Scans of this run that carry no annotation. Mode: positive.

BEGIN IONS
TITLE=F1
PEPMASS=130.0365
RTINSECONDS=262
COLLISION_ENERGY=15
103.0326 18
103.0694 2
104.0254 2
128.0210 10
130.0357 100
END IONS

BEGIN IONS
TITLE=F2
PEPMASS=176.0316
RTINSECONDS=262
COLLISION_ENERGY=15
103.0289 3
103.0329 13
104.0245 3
105.0090 1
107.0604 2
117.0324 13
121.0029 1
121.0618 3
123.9787 2
128.0173 1
130.0365 100
130.0771 4
130.0977 2
131.0407 12
132.0606 3
144.0119 3
148.9202 5
151.0207 2
164.0062 1
END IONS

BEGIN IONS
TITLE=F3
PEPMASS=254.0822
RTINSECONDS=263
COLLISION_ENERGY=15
107.0645 41
113.0482 30
115.0290 55
118.8940 22
130.0207 42
130.0375 88
132.8714 41
132.8775 34
133.8833 23
134.8708 30
136.9006 25
137.0260 34
149.8665 31
151.9677 33
152.0407 34
152.9884 100
154.0337 45
154.8689 31
155.0382 47
165.0577 38
165.9711 22
167.0332 23
171.0731 52
174.0961 50
175.1115 33
181.0482 22
182.0527 23
182.0719 30
182.9063 31
182.9438 22
195.8857 23
199.2048 33
211.9866 42
234.9358 52
END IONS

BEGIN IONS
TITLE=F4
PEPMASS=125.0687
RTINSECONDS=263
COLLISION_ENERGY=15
100.8159 100
END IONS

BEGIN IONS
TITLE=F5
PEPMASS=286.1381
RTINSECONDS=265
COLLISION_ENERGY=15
110.9454 23
114.9327 58
128.0359 36
129.0500 43
132.8713 51
138.0651 42
138.8961 26
141.0365 22
144.0697 32
149.8749 100
149.8900 26
154.0466 38
155.8255 37
156.9624 29
158.0126 23
163.0386 34
174.8353 29
174.8639 29
184.9038 57
192.0472 58
192.8804 37
202.9735 28
204.0515 34
204.8627 57
204.8850 22
205.0617 29
209.8241 45
211.9850 25
212.8290 66
224.9403 48
229.8226 98
229.8324 49
229.9715 57
245.0242 34
271.0515 46
286.1399 68
END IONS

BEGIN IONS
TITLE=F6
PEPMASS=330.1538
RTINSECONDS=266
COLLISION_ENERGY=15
101.0166 51
107.0595 78
114.0102 41
127.8567 37
129.9546 43
134.9594 45
141.0949 40
142.1012 34
151.0748 28
157.9688 29
160.0827 45
161.0211 56
167.9902 29
170.1140 27
173.9346 26
177.9579 33
183.0649 27
183.9459 100
187.0919 34
187.9593 28
191.9830 35
193.9243 54
207.9122 39
207.9894 27
210.9871 56
212.0706 28
217.7959 29
224.0835 48
231.7679 39
239.0026 29
239.9596 28
240.2450 30
257.0510 28
268.9472 37
289.0058 34
314.9736 45
END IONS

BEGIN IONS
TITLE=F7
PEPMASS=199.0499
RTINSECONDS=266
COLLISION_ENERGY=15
105.0455 100
114.0215 54
115.0290 80
115.9381 35
116.9482 26
120.9274 52
128.0340 91
132.0278 37
156.0343 30
156.0674 28
160.0175 43
177.0558 35
END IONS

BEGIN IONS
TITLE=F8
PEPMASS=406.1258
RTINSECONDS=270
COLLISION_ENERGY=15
105.0453 13
107.0631 59
108.0643 8
113.0022 4
135.0874 100
138.9537 4
140.9877 22
141.0414 7
142.9911 4
146.0759 5
147.0860 6
151.9222 8
151.9620 4
153.0916 19
159.0694 6
183.0756 8
185.0566 4
186.0591 4
189.0874 5
190.9282 6
193.0812 7
213.0079 32
213.0553 6
218.9160 6
220.0090 6
229.0709 10
233.1019 13
235.0699 4
265.0848 5
293.0567 4
297.3294 8
351.0970 6
369.0676 12
369.0750 16
378.1443 4
406.1252 19
END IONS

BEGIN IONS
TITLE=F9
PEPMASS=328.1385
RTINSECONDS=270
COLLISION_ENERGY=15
105.0472 69
107.0614 100
109.0774 19
116.0353 23
119.0597 21
121.0740 46
125.0685 13
128.0367 18
129.0413 20
131.0210 25
131.0559 32
135.0846 19
135.0882 49
137.9690 21
140.9880 37
143.0548 66
144.0670 20
145.0336 25
145.0709 28
147.0836 42
149.0686 22
157.0306 14
157.0645 15
159.0472 17
159.0827 25
169.0604 20
201.0848 22
205.0808 15
209.8254 14
229.0730 24
230.0725 13
231.0875 25
247.0798 15
265.0844 24
293.0764 17
328.1340 27
END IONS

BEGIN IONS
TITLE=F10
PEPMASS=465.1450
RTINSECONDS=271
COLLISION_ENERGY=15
120.0537 25
122.9856 40
133.0585 23
140.9921 56
144.0565 34
149.0991 34
151.1071 25
151.9035 36
163.0704 36
175.0012 27
180.2311 42
191.0348 87
201.1160 23
215.0098 26
217.0017 22
230.0100 30
234.9566 27
235.0475 26
269.0472 31
289.0418 32
291.0922 23
293.0455 25
293.0711 32
297.0332 100
320.1334 25
326.9002 23
339.0396 24
341.0463 23
347.9798 25
347.9899 29
347.9984 49
349.7859 25
385.0319 83
385.0411 23
400.9333 30
465.1510 59
END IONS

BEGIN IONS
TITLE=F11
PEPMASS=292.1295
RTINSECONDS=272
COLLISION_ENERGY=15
105.0466 55
106.0473 13
107.0616 17
119.0602 100
121.0382 21
121.0759 13
124.9955 21
127.0254 19
128.0337 49
129.0369 16
129.0415 20
131.0579 39
133.0709 30
141.0389 33
143.0514 40
143.0554 23
145.0703 55
146.0409 21
149.0623 24
153.9836 13
154.0432 22
155.0520 34
156.0193 14
157.0675 21
158.0402 19
159.0443 13
165.0322 14
175.0760 17
181.0340 16
183.0423 24
199.0696 19
211.0622 14
218.0826 18
229.0355 14
275.0705 18
276.0677 15
END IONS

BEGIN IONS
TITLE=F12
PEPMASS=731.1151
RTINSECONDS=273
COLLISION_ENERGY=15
110.9500 3
112.9671 3
152.9521 5
186.9499 3
191.0317 17
209.0368 7
237.0273 6
269.0454 11
279.0305 5
281.0433 19
281.0493 7
282.0445 3
283.0611 4
297.0284 6
297.0353 26
325.0226 18
326.0249 4
339.0371 10
349.0163 6
349.0275 4
367.0238 3
385.0307 100
386.0284 7
386.0388 8
387.0380 7
441.0088 3
471.0150 11
501.0125 3
543.0139 3
555.1239 43
556.1277 10
561.0168 3
561.0266 8
713.1075 8
714.1075 3
731.1158 67
END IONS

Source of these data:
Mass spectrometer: Waters SYNAPT G2-S
